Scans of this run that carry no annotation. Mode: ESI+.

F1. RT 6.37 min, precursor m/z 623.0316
623.0317=1.00
540.0038=0.71
477.9856=0.27
558.0151=0.23
393.9634=0.16
475.9890=0.13
455.9817=0.12
413.9724=0.09
415.9663=0.09
331.9437=0.08
541.0071=0.08
457.9785=0.05
351.9498=0.05
289.9308=0.04

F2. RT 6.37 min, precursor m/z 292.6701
184.0508=1.00
104.0750=0.61
162.9237=0.47
210.9485=0.39
112.9617=0.33
130.9736=0.32
180.9346=0.27
136.9049=0.27
216.9574=0.25
172.9292=0.22
226.0037=0.18
86.0632=0.18
228.9635=0.17
118.8897=0.17

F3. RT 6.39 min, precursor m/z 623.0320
623.0321=1.00
540.0043=0.85
477.9851=0.30
558.0150=0.26
475.9894=0.17
393.9629=0.17
455.9814=0.15
415.9671=0.11
413.9718=0.11
541.0074=0.09
331.9420=0.08
351.9509=0.06
457.9766=0.05
289.9310=0.05

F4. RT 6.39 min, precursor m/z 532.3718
473.2953=1.00
474.2992=0.27
104.0754=0.25
532.3726=0.16
146.9560=0.07
475.3047=0.04
86.0616=0.03

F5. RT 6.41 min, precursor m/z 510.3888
104.0755=1.00
184.0516=0.81
510.3885=0.59
124.9711=0.21
86.0617=0.13
105.0792=0.08
185.0547=0.05
166.0396=0.04

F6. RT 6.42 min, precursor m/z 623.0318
623.0316=1.00
540.0037=0.78
477.9854=0.26
558.0148=0.22
455.9821=0.14
393.9641=0.14
475.9889=0.13
415.9657=0.10
413.9706=0.08
541.0070=0.08
331.9423=0.06
351.9516=0.05
289.9303=0.04
457.9796=0.04

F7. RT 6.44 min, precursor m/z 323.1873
323.1873=1.00
95.0541=0.11
161.9596=0.07
181.0834=0.05
159.0913=0.05
135.0898=0.04
157.0831=0.04
67.0172=0.04
85.0296=0.04
105.0400=0.04
199.1247=0.03
121.0715=0.03
115.0254=0.03
144.0695=0.03

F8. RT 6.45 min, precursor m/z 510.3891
104.0756=1.00
184.0516=0.76
510.3894=0.65
124.9712=0.17
86.0617=0.13
185.0570=0.05
166.0389=0.04
105.0799=0.03

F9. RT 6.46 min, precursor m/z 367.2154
324.1900=1.00
323.1873=0.52
324.3143=0.31
367.2149=0.24
342.2020=0.21
119.0566=0.16
145.0760=0.12
341.1992=0.11
325.1942=0.11
105.0390=0.10
133.0732=0.10
215.1238=0.09
81.0346=0.08
307.1906=0.08

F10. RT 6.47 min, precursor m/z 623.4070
323.1870=1.00
324.1903=0.22
341.1984=0.19
540.0035=0.11
342.2020=0.05
477.9847=0.04
558.0144=0.04
325.1960=0.03

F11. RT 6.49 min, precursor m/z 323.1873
323.1866=1.00
133.0724=0.08
135.0910=0.08
119.0577=0.07
173.1107=0.06
142.0458=0.06
109.0693=0.05
282.3021=0.05
130.9754=0.05
184.0526=0.05
81.0354=0.05
203.0814=0.05
159.0914=0.04
170.0866=0.04

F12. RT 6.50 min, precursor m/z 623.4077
323.1870=1.00
540.0040=0.62
477.9851=0.24
324.1905=0.23
341.1984=0.19
558.0153=0.19
393.9625=0.14
475.9905=0.14
455.9821=0.11
415.9656=0.09
413.9716=0.08
331.9431=0.07
541.0068=0.06
325.1993=0.05

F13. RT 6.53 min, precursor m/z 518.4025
518.4039=1.00
104.0754=0.60
132.0749=0.22
105.0789=0.05
159.0932=0.04
93.0357=0.03
179.0356=0.03
178.0833=0.02
321.0953=0.02
369.2368=0.02
131.0577=0.02
221.1154=0.02
347.1437=0.02
516.4113=0.02

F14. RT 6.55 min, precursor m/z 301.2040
145.0745=1.00
163.0880=0.94
133.0731=0.90
159.0933=0.86
107.0544=0.83
173.0741=0.83
149.0706=0.76
157.0769=0.69
119.0561=0.66
131.0577=0.65
105.0380=0.63
175.0883=0.61
199.1266=0.58
215.1228=0.54

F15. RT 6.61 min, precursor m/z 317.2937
159.0932=1.00
105.0384=1.00
119.0569=0.82
107.0550=0.78
133.0732=0.70
145.0751=0.68
143.0586=0.66
93.0357=0.65
171.0929=0.65
157.0769=0.62
131.0569=0.60
161.0716=0.54
85.0651=0.54
121.0723=0.52

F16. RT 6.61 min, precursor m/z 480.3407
308.3184=1.00
309.3221=0.31
326.3312=0.18
480.3422=0.09
98.9518=0.05
154.9853=0.05
327.3341=0.05
98.0635=0.04
310.3283=0.03

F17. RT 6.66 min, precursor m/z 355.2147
310.3356=1.00
355.2148=0.51
311.3381=0.21
159.0940=0.04

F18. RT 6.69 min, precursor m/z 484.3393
484.3391=1.00
360.3146=0.33
409.2914=0.20
146.9825=0.12
410.2984=0.11
361.3191=0.08
136.0463=0.04
440.2812=0.03
338.3336=0.03
411.2986=0.02
150.0635=0.02
481.3289=0.02
178.0987=0.02
206.1314=0.01

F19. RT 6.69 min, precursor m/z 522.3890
184.0515=1.00
522.3893=0.98
104.0756=0.79
240.0827=0.37
124.9712=0.37
181.0039=0.26
483.3423=0.14
86.0619=0.14
166.0381=0.06
185.0563=0.04
484.3461=0.04
105.0762=0.04
241.0849=0.03

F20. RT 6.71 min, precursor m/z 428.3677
428.3676=1.00
84.9938=0.88
369.2911=0.19
144.0760=0.15
85.9976=0.06
267.2548=0.06
370.2961=0.04

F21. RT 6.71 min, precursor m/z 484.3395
484.3394=1.00
360.3146=0.35
409.2933=0.16
410.2985=0.14
146.9830=0.14
361.3188=0.09
136.0465=0.04
411.3013=0.03
440.2799=0.03
338.3315=0.03
441.2871=0.02
150.0643=0.02
206.1333=0.01
220.1499=0.01

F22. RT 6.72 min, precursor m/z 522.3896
522.3887=1.00
184.0513=0.90
104.0756=0.75
124.9711=0.36
240.0828=0.35
181.0035=0.32
86.0620=0.22
483.3372=0.15
519.2617=0.07
166.0391=0.07
105.0768=0.06
520.2595=0.06
185.0554=0.04
241.0889=0.04

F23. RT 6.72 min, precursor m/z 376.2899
330.2808=1.00
294.3031=0.50
332.2800=0.25
331.2849=0.20
295.3064=0.09
84.0458=0.08
333.2861=0.04
91.9927=0.03

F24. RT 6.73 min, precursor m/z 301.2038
175.0888=1.00
149.0705=0.93
163.0879=0.92
121.0718=0.72
107.0543=0.65
145.0749=0.62
119.0560=0.55
105.0380=0.51
157.0767=0.49
161.0721=0.46
93.0367=0.45
301.2030=0.45
159.0925=0.41
135.0899=0.40

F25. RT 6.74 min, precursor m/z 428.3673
428.3673=1.00
84.9935=0.81
369.2890=0.16
144.0757=0.14
267.2550=0.06
145.0771=0.04
93.0373=0.03
367.1824=0.03
184.0503=0.03

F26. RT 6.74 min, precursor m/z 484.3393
484.3399=1.00
360.3149=0.36
409.2902=0.22
361.3204=0.11
410.2944=0.09
136.0465=0.07
146.9802=0.06
411.2970=0.05
109.0328=0.04
148.9788=0.04
220.1495=0.04
109.0178=0.04
466.3284=0.03
181.9675=0.03

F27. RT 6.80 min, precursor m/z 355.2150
355.2149=1.00
310.3355=0.13
303.1706=0.05
304.1768=0.05
124.0584=0.05
107.0572=0.04
183.0906=0.04
253.1841=0.04
268.0558=0.03
184.0570=0.03
230.1228=0.03
285.1626=0.03
131.0585=0.03
160.9008=0.03

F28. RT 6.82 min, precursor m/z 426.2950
426.2948=1.00
362.2952=0.24
84.9945=0.09
346.3002=0.07
138.0269=0.06
152.0420=0.05
166.0612=0.04
363.2964=0.04
139.0326=0.03
222.1284=0.03
369.2888=0.03
411.2693=0.03
347.3041=0.03
139.9893=0.02

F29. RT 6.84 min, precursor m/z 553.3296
211.1289=1.00
553.3270=0.66
157.0766=0.50
169.0787=0.48
209.1113=0.42
121.0724=0.38
196.1040=0.37
171.0943=0.37
197.1118=0.37
181.0801=0.35
145.0750=0.34
235.1302=0.33
207.0967=0.33
183.0946=0.33

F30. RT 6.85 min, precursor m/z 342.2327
149.0708=1.00
161.0720=0.74
159.0921=0.70
342.2326=0.56
145.0745=0.49
300.2185=0.48
175.0884=0.48
119.0566=0.40
159.0551=0.40
283.1929=0.38
121.0724=0.37
133.0738=0.36
107.0541=0.36
161.1083=0.36

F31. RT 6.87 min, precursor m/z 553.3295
211.1286=1.00
553.3280=0.65
157.0768=0.58
197.1120=0.57
121.0719=0.52
169.0779=0.51
171.0936=0.50
235.1306=0.44
209.1117=0.43
237.1465=0.42
196.1036=0.42
143.0596=0.40
121.0357=0.39
195.0959=0.37

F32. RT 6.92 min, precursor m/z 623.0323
623.0320=1.00
540.0039=0.82
477.9854=0.32
558.0154=0.28
475.9893=0.18
455.9832=0.17
393.9631=0.16
413.9711=0.11
541.0068=0.10
415.9651=0.10
331.9423=0.08
351.9497=0.06
289.9302=0.05
457.9773=0.04

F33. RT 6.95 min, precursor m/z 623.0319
623.0321=1.00
540.0037=0.72
477.9854=0.28
558.0158=0.22
393.9637=0.15
475.9893=0.14
455.9821=0.12
415.9651=0.10
541.0067=0.09
413.9698=0.09
331.9433=0.07
351.9508=0.06
457.9767=0.05
289.9300=0.05

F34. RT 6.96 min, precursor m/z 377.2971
179.1209=1.00
377.2979=0.36
123.0518=0.21
321.2313=0.11
180.1246=0.09
193.1364=0.05
359.2833=0.04
107.0535=0.04

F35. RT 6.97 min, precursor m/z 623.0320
623.0321=1.00
540.0039=0.80
477.9848=0.33
558.0160=0.27
393.9636=0.17
475.9899=0.17
455.9826=0.14
415.9654=0.11
413.9701=0.11
541.0060=0.10
331.9445=0.09
351.9503=0.08
289.9305=0.06
457.9785=0.05

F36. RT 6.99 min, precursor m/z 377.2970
377.2961=1.00
123.0515=0.92
321.2313=0.70
179.1212=0.34
322.2339=0.15
109.0335=0.09
359.2906=0.08
303.2202=0.08
124.0547=0.08
137.0704=0.06
121.0718=0.06
95.0538=0.05
107.0543=0.05
135.0524=0.05

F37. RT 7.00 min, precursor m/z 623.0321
623.0314=1.00
540.0033=0.84
477.9849=0.35
558.0155=0.29
393.9628=0.21
475.9893=0.18
455.9818=0.18
415.9659=0.13
413.9722=0.12
331.9440=0.09
541.0046=0.08
351.9510=0.06
289.9306=0.05
457.9781=0.05

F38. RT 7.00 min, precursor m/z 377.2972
377.2965=1.00
123.0514=0.88
321.2307=0.67
179.1210=0.36
322.2351=0.13
135.0531=0.12
109.0331=0.12
121.0723=0.11
359.2847=0.10
137.0694=0.09
124.0557=0.08
91.0209=0.07
335.2517=0.07
119.0565=0.06

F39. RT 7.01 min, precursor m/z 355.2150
355.2154=1.00
284.2813=0.12
95.0521=0.09
121.0712=0.07
220.9174=0.05
285.2833=0.05
177.0224=0.05
183.0952=0.05
160.9707=0.04
171.0911=0.04
312.2637=0.04
336.3471=0.04
227.0789=0.04
353.2041=0.04

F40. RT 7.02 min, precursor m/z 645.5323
502.4949=1.00
520.5062=0.81
264.2535=0.61
500.4794=0.50
518.4910=0.47
503.4992=0.36
280.2491=0.36
262.2384=0.30
521.5096=0.29
327.2204=0.21
519.4929=0.19
522.5161=0.18
501.4800=0.17
265.2565=0.17

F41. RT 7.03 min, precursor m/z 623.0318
623.0317=1.00
540.0039=0.79
477.9848=0.30
558.0148=0.26
475.9889=0.18
455.9830=0.17
393.9632=0.16
415.9652=0.11
413.9688=0.11
331.9431=0.09
541.0067=0.08
351.9500=0.07
289.9314=0.06
457.9773=0.05

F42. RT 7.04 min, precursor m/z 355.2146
355.2145=1.00
220.9181=0.07
90.9436=0.07
105.0382=0.06
208.1122=0.06
311.1767=0.06
353.1547=0.06
186.0603=0.05
161.1115=0.05
293.1663=0.05
159.0930=0.05
194.0887=0.05
231.1264=0.05
169.0771=0.05

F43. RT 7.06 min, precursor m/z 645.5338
502.4954=1.00
520.5052=0.93
264.2540=0.66
518.4896=0.49
500.4807=0.38
280.2501=0.32
262.2383=0.29
503.5012=0.28
521.5110=0.27
519.4951=0.24
501.4811=0.21
327.2181=0.19
265.2565=0.14
522.5168=0.13

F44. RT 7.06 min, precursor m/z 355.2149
355.2156=1.00
181.0768=0.07
95.0527=0.05
220.9179=0.05
353.1715=0.05
193.0558=0.05
201.1092=0.05
105.0384=0.04

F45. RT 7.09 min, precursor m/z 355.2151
355.2144=1.00
231.0338=0.04
90.9441=0.04

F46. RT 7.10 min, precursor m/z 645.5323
520.5067=1.00
502.4953=0.98
264.2534=0.77
500.4810=0.53
518.4905=0.51
280.2504=0.47
521.5101=0.38
503.4997=0.33
262.2384=0.29
327.2181=0.25
519.4953=0.20
501.4820=0.18
281.2524=0.14
265.2553=0.12

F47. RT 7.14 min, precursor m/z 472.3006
472.2994=1.00
412.2769=0.62
413.2756=0.22
369.3469=0.20
469.4388=0.06
315.2191=0.06
414.2883=0.04
451.2690=0.04
341.1512=0.03
124.9097=0.03
200.9347=0.03
313.2798=0.03
315.1897=0.03
329.3107=0.03

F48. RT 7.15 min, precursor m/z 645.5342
520.5063=1.00
502.4961=0.78
264.2533=0.58
518.4908=0.51
500.4784=0.45
280.2509=0.40
503.4987=0.36
262.2375=0.32
521.5092=0.30
501.4848=0.21
522.5203=0.19
265.2567=0.16
519.4947=0.15
497.1957=0.12

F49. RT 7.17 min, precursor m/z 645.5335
502.4948=1.00
520.5054=0.97
264.2534=0.86
518.4904=0.60
500.4794=0.54
503.4984=0.51
280.2489=0.40
521.5083=0.40
262.2375=0.32
519.4928=0.22
265.2568=0.19
501.4870=0.19
522.5208=0.18
327.2184=0.15

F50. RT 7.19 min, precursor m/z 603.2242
603.2237=1.00
527.2059=0.77
499.2079=0.70
498.2021=0.55
528.2089=0.33
500.2135=0.32
544.2093=0.15
543.1994=0.14
526.1948=0.13
529.1878=0.12
483.2109=0.09
520.2107=0.08
525.1892=0.08
501.2164=0.07

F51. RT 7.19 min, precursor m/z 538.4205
104.0754=1.00
538.4219=0.86
184.0520=0.77
124.9712=0.24
86.0617=0.07
105.0795=0.07
185.0529=0.07
166.0403=0.06

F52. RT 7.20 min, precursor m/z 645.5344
520.5044=1.00
502.4949=0.89
264.2541=0.77
518.4900=0.54
500.4797=0.49
343.1852=0.40
280.2505=0.38
262.2385=0.36
503.4988=0.32
521.5097=0.26
501.4814=0.23
522.5187=0.19
265.2567=0.19
643.4313=0.18

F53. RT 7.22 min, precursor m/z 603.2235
603.2242=1.00
499.2077=0.94
527.2058=0.93
498.2018=0.84
500.2141=0.37
528.2078=0.31
501.2231=0.16
529.2166=0.16
529.1899=0.15
526.1943=0.12
544.2023=0.12
543.2042=0.10
520.2074=0.10
525.1916=0.09

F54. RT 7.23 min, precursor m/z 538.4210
104.0757=1.00
538.4216=0.80
184.0520=0.67
124.9722=0.14
105.0796=0.07
166.0374=0.07
86.0615=0.05
185.0521=0.05
343.1841=0.04
98.9510=0.03
536.4226=0.03

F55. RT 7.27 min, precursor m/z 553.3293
211.1294=1.00
553.3281=0.46
196.1031=0.44
121.0719=0.42
157.0767=0.41
195.0970=0.35
171.0929=0.33
319.1952=0.31
169.0778=0.30
183.0953=0.30
133.0746=0.27
93.0363=0.27
209.1109=0.25
145.0746=0.25

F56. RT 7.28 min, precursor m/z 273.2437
107.0545=1.00
149.1067=0.63
109.0700=0.59
161.1085=0.56
119.0559=0.55
105.0386=0.52
121.0717=0.51
147.0906=0.46
95.0526=0.44
133.0733=0.41
93.0364=0.40
135.0898=0.40
163.1241=0.37
123.0872=0.35

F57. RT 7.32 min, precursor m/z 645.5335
520.5043=1.00
502.4942=0.97
264.2533=0.80
518.4897=0.58
500.4789=0.49
521.5084=0.37
280.2495=0.35
262.2378=0.34
503.4965=0.34
501.4851=0.27
327.2189=0.18
522.5187=0.18
265.2558=0.17
519.4935=0.17

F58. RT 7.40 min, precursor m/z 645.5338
502.4946=1.00
520.5054=0.94
264.2534=0.83
500.4801=0.60
518.4913=0.54
280.2507=0.46
503.4987=0.40
521.5119=0.36
262.2381=0.33
522.5198=0.28
519.4946=0.26
501.4820=0.20
327.2184=0.18
265.2569=0.17

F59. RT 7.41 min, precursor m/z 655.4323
353.1990=1.00
655.4339=0.67
354.2019=0.36
325.2026=0.23
339.1803=0.11
341.1989=0.10
337.1676=0.08
355.2106=0.06
338.1710=0.05
326.2075=0.04
340.1877=0.04
355.1797=0.04
342.2061=0.04

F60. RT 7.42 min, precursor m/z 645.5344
502.4939=1.00
520.5063=0.90
500.4799=0.61
264.2534=0.54
518.4915=0.49
262.2370=0.41
503.4966=0.38
521.5057=0.34
280.2499=0.34
519.4955=0.24
522.5186=0.23
501.4795=0.21
327.2169=0.14
265.2548=0.13

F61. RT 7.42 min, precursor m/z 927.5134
927.5129=1.00
651.2990=0.08
679.3292=0.05
925.5573=0.05
184.0531=0.03
652.3130=0.03
765.4594=0.02
680.3300=0.01
390.0308=0.01
566.5395=0.01
653.3057=0.01
104.0772=0.01
873.5387=0.01
499.3559=0.01

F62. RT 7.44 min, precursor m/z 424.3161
424.3158=1.00
360.3144=0.14
136.0452=0.06
220.1484=0.03
409.2943=0.03
361.3197=0.03
150.0629=0.03
178.0975=0.03
346.2968=0.01
206.1324=0.01
290.2312=0.01
410.2918=0.01
318.2616=0.01
109.0171=0.01

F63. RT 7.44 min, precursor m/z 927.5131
927.5145=1.00
925.5546=0.52
651.2995=0.08
424.3148=0.07
499.3567=0.06
659.3778=0.04
104.0742=0.04
184.0502=0.04
923.5354=0.04
924.5341=0.03
566.5562=0.03
679.3317=0.03
909.6367=0.03
680.3307=0.02

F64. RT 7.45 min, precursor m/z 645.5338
520.5057=1.00
502.4941=0.82
264.2536=0.62
500.4784=0.53
518.4901=0.44
262.2375=0.38
280.2489=0.36
521.5095=0.34
503.4984=0.30
522.5211=0.19
519.4962=0.19
501.4819=0.18
265.2577=0.15
281.2517=0.11

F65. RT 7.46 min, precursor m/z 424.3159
424.3159=1.00
360.3142=0.15
136.0461=0.06
150.0634=0.04
409.2911=0.03
220.1495=0.03
361.3178=0.03
178.0984=0.02
206.1328=0.02
248.1830=0.01
290.2332=0.01
137.0523=0.01
109.0178=0.01
346.2966=0.01

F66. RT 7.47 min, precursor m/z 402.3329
338.3316=1.00
339.3353=0.20
108.0167=0.11

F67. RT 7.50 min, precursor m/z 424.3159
424.3153=1.00
360.3143=0.15
136.0466=0.06
150.0638=0.05
220.1485=0.04
409.2930=0.03
361.3182=0.03
206.1324=0.02
422.2996=0.02
178.0967=0.02
248.1810=0.02
346.3000=0.01
290.2331=0.01
358.2949=0.01

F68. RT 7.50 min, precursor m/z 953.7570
345.3264=1.00
93.0214=0.25
346.3307=0.22
327.3138=0.05
423.3407=0.05
75.0079=0.04
499.3597=0.04
347.3326=0.03

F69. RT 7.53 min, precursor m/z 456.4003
456.3996=1.00
84.9935=0.59
397.3236=0.15
144.0755=0.09
398.3269=0.07
295.2866=0.05
184.0525=0.04
95.0530=0.04
264.2498=0.04
85.9969=0.03
289.1366=0.03
176.9446=0.02
313.2972=0.02
97.0677=0.02

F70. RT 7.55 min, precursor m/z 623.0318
623.0318=1.00
540.0036=0.79
477.9846=0.31
558.0161=0.25
393.9640=0.16
475.9900=0.15
455.9834=0.14
413.9710=0.09
415.9668=0.08
541.0041=0.08
331.9425=0.06
351.9503=0.05
457.9784=0.04
353.9477=0.04

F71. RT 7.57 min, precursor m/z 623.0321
623.0319=1.00
540.0038=0.76
477.9844=0.30
558.0154=0.27
393.9632=0.19
475.9893=0.16
455.9824=0.15
413.9696=0.10
415.9655=0.10
541.0052=0.08
331.9431=0.08
351.9498=0.05
289.9312=0.05
478.9828=0.04

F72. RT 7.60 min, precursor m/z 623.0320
623.0322=1.00
540.0041=0.73
477.9848=0.28
558.0153=0.26
475.9901=0.16
393.9634=0.15
455.9830=0.13
415.9662=0.11
413.9709=0.08
541.0080=0.07
331.9442=0.07
351.9503=0.05
457.9780=0.04
289.9303=0.04

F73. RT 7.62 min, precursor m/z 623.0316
623.0323=1.00
540.0045=0.88
477.9854=0.35
558.0151=0.26
475.9897=0.19
393.9630=0.19
455.9818=0.15
413.9702=0.12
415.9647=0.11
541.0056=0.11
331.9425=0.10
351.9510=0.08
457.9791=0.06
289.9310=0.05

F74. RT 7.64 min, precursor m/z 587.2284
587.2280=1.00
511.2109=0.14
483.2145=0.11
543.2383=0.11
527.2041=0.10
484.2200=0.07
512.2150=0.05
528.2092=0.04
482.2033=0.04
544.2377=0.04
500.2142=0.04
513.2216=0.03
455.2175=0.03
456.2226=0.03

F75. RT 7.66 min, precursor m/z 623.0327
623.0316=1.00
540.0034=0.83
477.9854=0.37
558.0146=0.29
475.9900=0.20
393.9624=0.18
455.9825=0.16
415.9653=0.12
413.9701=0.12
331.9438=0.11
541.0060=0.10
351.9507=0.08
289.9299=0.07
457.9780=0.05

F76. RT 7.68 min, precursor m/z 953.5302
953.5287=1.00
651.2996=0.08
652.3024=0.03
705.3459=0.03
791.4739=0.02
706.3501=0.01
305.1986=0.01
184.0549=0.01
325.1998=0.01
489.2454=0.01
306.2024=0.01
347.0857=0.01
792.4973=0.01
951.5748=0.01

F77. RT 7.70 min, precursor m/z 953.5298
953.5298=1.00
651.3017=0.09
652.3002=0.05
705.3499=0.04
951.5643=0.02
791.4814=0.02
184.0523=0.02
390.0206=0.02
489.2430=0.02
792.4724=0.01
706.3501=0.01
653.3063=0.01
355.1772=0.01
640.4049=0.01

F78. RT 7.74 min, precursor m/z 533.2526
533.2518=1.00
515.2427=0.98
516.2450=0.42
500.2162=0.10
505.2599=0.08
517.2497=0.07
501.2227=0.06
487.2458=0.04
531.3764=0.03
239.1373=0.03

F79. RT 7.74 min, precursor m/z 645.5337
520.5051=1.00
502.4954=0.93
518.4921=0.89
264.2532=0.80
522.5226=0.74
500.4810=0.65
262.2374=0.50
280.2494=0.42
521.5089=0.38
503.4991=0.37
519.4935=0.36
501.4844=0.34
523.5256=0.21
265.2573=0.16

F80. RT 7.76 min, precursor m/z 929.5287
929.5295=1.00
653.3136=0.06
679.3311=0.04
680.3370=0.02
337.1669=0.02
654.3251=0.02
566.5482=0.02
767.4763=0.02
184.0523=0.01
347.0832=0.01
567.5551=0.01

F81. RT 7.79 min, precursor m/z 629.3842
315.1831=1.00
297.1715=0.96
177.0695=0.43
626.4260=0.38
195.0963=0.36
255.1567=0.33
627.4337=0.32
197.1113=0.31
316.1860=0.27
237.1453=0.26
133.0742=0.22
251.1608=0.21
559.1375=0.21
498.2013=0.20

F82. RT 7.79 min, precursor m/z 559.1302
559.1292=1.00
357.0627=0.02
301.0478=0.01
300.0477=0.01
355.0569=0.01
223.0426=0.01
225.0403=0.01
284.9961=0.01
286.9992=0.01
309.2303=0.01
195.0939=0.01
262.2347=0.01
299.0445=0.01
91.0203=0.01

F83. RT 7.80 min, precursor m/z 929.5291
929.5307=1.00
566.5490=0.19
184.0511=0.13
653.3140=0.12
313.2635=0.12
567.5554=0.08
927.7081=0.07
926.7250=0.06
927.5524=0.06
333.2319=0.06
331.2122=0.06
925.5433=0.05
586.4625=0.05
585.4556=0.05

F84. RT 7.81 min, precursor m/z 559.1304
559.1285=1.00
302.1948=0.03
135.0894=0.02
541.4216=0.02
121.0735=0.02
184.8670=0.02
133.0732=0.02
309.2306=0.02
203.0044=0.02
227.0199=0.02
357.0604=0.02
159.0917=0.02
137.1054=0.01
284.9954=0.01

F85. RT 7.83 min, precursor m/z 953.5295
953.5341=1.00
639.4023=0.58
325.2027=0.45
640.3991=0.15
951.5665=0.10
326.2035=0.10
641.4136=0.08
677.3223=0.08
184.0509=0.07
390.0239=0.06
949.5674=0.04
918.5364=0.04
679.3269=0.04
283.0069=0.04

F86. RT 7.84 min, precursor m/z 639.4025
325.2026=1.00
326.2062=0.23
639.4016=0.16

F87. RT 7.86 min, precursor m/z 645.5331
518.4919=1.00
500.4803=0.99
520.5055=0.87
502.4946=0.85
522.5210=0.80
264.2538=0.77
280.2495=0.58
262.2378=0.49
519.4930=0.42
521.5095=0.38
503.4990=0.35
501.4796=0.35
523.5251=0.24
327.2142=0.20

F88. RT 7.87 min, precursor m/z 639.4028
325.2028=1.00
326.2060=0.22
639.4020=0.13
323.1875=0.05

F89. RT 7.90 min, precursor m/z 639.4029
325.2026=1.00
500.4781=0.29
639.4023=0.28
518.4911=0.27
326.2067=0.24
262.2380=0.17
323.1876=0.15
324.1912=0.07
327.2151=0.07
637.3917=0.06
519.4904=0.06
501.4839=0.05
337.1685=0.04
339.1820=0.04

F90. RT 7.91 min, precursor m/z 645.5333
522.5217=1.00
520.5052=0.96
518.4907=0.86
502.4936=0.83
500.4783=0.81
264.2536=0.76
262.2377=0.68
280.2517=0.56
503.4989=0.35
521.5068=0.35
519.4935=0.32
501.4833=0.30
523.5223=0.29
265.2571=0.22

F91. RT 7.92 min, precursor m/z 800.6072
184.0516=1.00
800.6069=0.82
104.0761=0.15
185.0550=0.11
132.0730=0.07
797.6291=0.05

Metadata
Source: Sarcophyton glaucum
Acquired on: maXis
Material: soft coral tissue, dried
Extract: dichloromethane-methanol (1:1)
Genotype: clade D
Method: C18 reverse phase, ESI positive, maXis
Latitude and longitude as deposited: 7.31 N, 134.23 E
Data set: Sarcophyton coral samples from Palau
Tags: coral
Accession: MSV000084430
